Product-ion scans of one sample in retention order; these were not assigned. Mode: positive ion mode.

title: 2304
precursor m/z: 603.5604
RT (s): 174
Peak m/z	height
582.5059	111
575.5193	999
575.3474	606
573.7036	111
570.2819	111
568.5447	111
567.7944	221
441.4302	95
439.9197	95
438.2911	95
414.3311	111
378.2011	111
366.8820	111
364.8282	111
364.1038	221
338.2770	111
314.2692	111
265.2729	221
263.0641	111
262.0621	111
223.2039	111
195.1811	111
190.8117	111
184.0871	111
138.9048	111
135.1213	111
123.1219	111
109.1037	221
107.0873	111
97.1047	111
95.0878	332
83.0861	111
81.0731	221
79.9558	111
71.0892	111
67.0553	111

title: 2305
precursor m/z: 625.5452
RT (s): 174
Peak m/z	height
625.5425	999
603.5597	137
393.3239	68
339.3040	622
271.1395	34
269.2337	68
265.2752	34
247.2529	34
233.1597	68
210.8716	34
203.1778	68
201.1676	68
185.1335	34
175.1506	34
161.1308	34
159.1230	34
157.0961	34
138.1340	34
137.1398	34
136.1016	34
133.1032	68
131.0761	34
129.0726	34
121.1076	34
119.0916	137
117.0773	68
105.0696	68
95.0906	68
94.0750	68
91.0572	68
83.0873	34
81.0693	68
71.0738	34
69.0704	34
66.0179	34
57.0713	34

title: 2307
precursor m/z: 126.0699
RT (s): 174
Peak m/z	height
126.0694	321
118.9337	138
115.1103	138
114.0767	138
110.0673	138
109.9258	138
109.0421	999
107.1251	138
104.9299	138
102.8600	138
102.0619	138
99.9237	138
95.0275	321
93.9320	138
92.0240	138
88.0635	138
84.9708	138
83.1078	138
82.0275	161
81.0465	138
77.9132	138
75.9998	138
69.0470	138
67.0312	138
66.0396	138
64.9172	138
53.9648	138
52.0190	138
50.0622	138
47.0329	138
43.9406	138
40.0198	138

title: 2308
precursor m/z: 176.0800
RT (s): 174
Peak m/z	height
145.0873	333
143.1707	333
133.9346	285
133.0432	333
132.1661	285
132.0433	333
131.0987	285
130.9845	285
130.0708	999
129.8882	285
128.0544	285
123.8622	285
119.0732	285
118.0739	285
117.0590	333
113.1091	285
111.9314	285
109.0435	333
103.8501	285
103.1053	333
74.9328	666
72.0427	285
70.0656	666
68.0638	333
67.0220	285
62.9898	285
61.0134	666
59.9184	285
58.9973	285
56.9886	285
56.0482	666
54.0422	285
52.0170	285
49.0777	285
47.0156	285
44.0142	333

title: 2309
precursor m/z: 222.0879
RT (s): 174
Peak m/z	height
174.0827	160
158.1000	17
156.0708	25
150.0672	17
133.0335	157
130.0548	52
128.0719	237
126.0600	17
110.0629	289
105.0379	17
104.0550	517
102.0591	135
98.9791	66
87.0273	46
85.0304	17
84.0457	81
80.0514	25
74.0256	89
72.0475	55
61.0112	614
57.0374	17
56.0504	999
55.0188	17
46.0283	17
45.0345	34
44.0515	17
43.0194	17

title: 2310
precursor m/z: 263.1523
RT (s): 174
Peak m/z	height
245.0898	78
232.0901	155
231.0828	78
219.1034	78
217.0633	78
199.1039	78
192.0445	67
188.0149	67
187.1449	67
186.1427	67
185.8168	67
184.8564	78
180.9487	78
176.7874	78
174.0827	155
172.1209	78
150.0638	155
147.0746	78
143.0765	78
136.0672	78
133.0351	78
128.0766	233
115.0274	78
110.0673	155
104.0579	389
102.0591	155
87.0286	78
86.0976	999
84.0457	78
82.0326	78
63.9661	67
61.9667	67
61.0112	672
56.0514	625
55.0188	67
44.0506	78

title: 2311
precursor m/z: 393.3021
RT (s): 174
Peak m/z	height
382.1882	43
377.2370	43
376.2686	999
341.0978	43
302.9108	37
302.2043	43
300.9962	37
293.2011	37
292.2081	37
291.8335	37
287.7306	37
287.3588	37
286.1879	37
283.0582	37
282.2738	37
280.7740	37
280.2656	37
276.7172	37
276.0513	37
275.1857	37
273.1914	37
268.7059	37
267.3048	37
266.9740	37
263.1028	87
262.3215	37
261.0688	37
260.0185	37
203.1458	43
183.9594	43
146.0691	43
137.1694	43
104.0550	174
86.9906	43
86.1016	87
56.0493	43

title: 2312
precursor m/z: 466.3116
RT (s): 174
Peak m/z	height
466.3083	139
398.9546	69
376.2795	278
358.2387	139
354.1646	69
344.0214	60
343.7061	60
342.7427	60
342.0094	60
337.9024	60
325.2863	880
324.3011	60
323.8988	60
321.8785	60
320.9035	60
320.0783	60
312.3314	60
307.8643	60
302.7640	60
301.9136	69
294.2898	69
277.2950	69
258.1139	69
244.0019	69
236.8502	69
184.0795	999
163.1493	69
135.1262	69
121.0999	69
110.0732	69
104.1152	69
93.0745	69
71.9485	60
59.9663	60
59.0643	60
44.0487	69

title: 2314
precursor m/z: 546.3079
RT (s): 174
Peak m/z	height
546.3147	999
538.1042	62
528.2941	62
508.3489	310
490.3641	125
487.0460	62
420.3920	53
416.2987	53
415.9289	53
414.1566	53
410.1679	62
403.2525	62
382.4658	53
382.2102	53
380.2921	53
377.4144	53
377.1278	53
375.3668	53
372.6923	53
367.3343	187
362.1301	53
360.8048	53
358.9040	53
358.7230	53
355.3558	53
353.1920	53
325.2914	125
285.2590	125
279.2643	62
262.0598	968
248.0513	62
217.9877	62
184.0833	249
182.0905	125
104.1095	249
86.0976	125

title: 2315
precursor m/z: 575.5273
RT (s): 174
Peak m/z	height
575.5295	999
546.3016	146
313.2833	59
285.2519	59
282.7604	29
278.2951	29
275.1904	29
265.2752	59
263.0663	117
262.0621	189
247.2441	59
237.2267	59
184.0643	29
182.0867	29
164.0175	29
163.1511	59
149.1339	29
137.1365	59
135.1164	59
127.1130	29
123.1203	59
121.1092	29
109.1096	29
107.0902	59
105.1099	29
104.1109	88
97.1033	117
95.0864	59
86.0989	29
85.0628	29
83.0848	59
81.0744	59
69.0727	59
67.0588	29
57.0682	59
55.0553	29

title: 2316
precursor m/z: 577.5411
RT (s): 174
Peak m/z	height
575.7520	92
575.5126	999
575.3541	370
519.3524	185
516.1865	92
514.5306	92
485.0135	92
420.6773	79
416.9499	79
411.9716	79
411.4355	79
411.2588	79
409.9886	79
406.9665	79
340.6800	92
267.2818	92
265.2500	92
264.0611	92
263.0595	185
262.0667	185
239.2419	185
238.2343	92
237.2267	185
151.1694	92
137.1299	92
133.0902	185
122.1072	92
109.1022	185
104.1081	92
97.1019	92
95.0878	185
85.1055	185
83.0861	92
69.0797	92
67.0553	92
57.0713	92

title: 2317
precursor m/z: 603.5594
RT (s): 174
Peak m/z	height
603.5563	999
600.1223	176
586.4846	176
577.5271	705
537.8369	176
454.7455	176
432.8387	151
429.1653	151
425.0990	151
423.8742	151
423.1078	151
422.7379	151
415.1239	151
414.8634	151
414.1452	151
391.2030	176
383.6513	176
362.0151	151
356.7693	151
355.9044	151
353.9980	151
352.7088	151
352.1732	151
347.0099	151
346.2066	151
345.0335	176
342.7583	151
342.0250	151
339.0736	151
335.2699	151
334.9612	151
265.2637	353
213.1840	176
209.8056	176
167.1588	176
95.0851	176

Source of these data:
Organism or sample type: Homo sapiens
Acquired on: ABI Sciex 6600 TripleTOF
Strain: MCF-7
Material: breast cancer cells
Genotype: wild type
This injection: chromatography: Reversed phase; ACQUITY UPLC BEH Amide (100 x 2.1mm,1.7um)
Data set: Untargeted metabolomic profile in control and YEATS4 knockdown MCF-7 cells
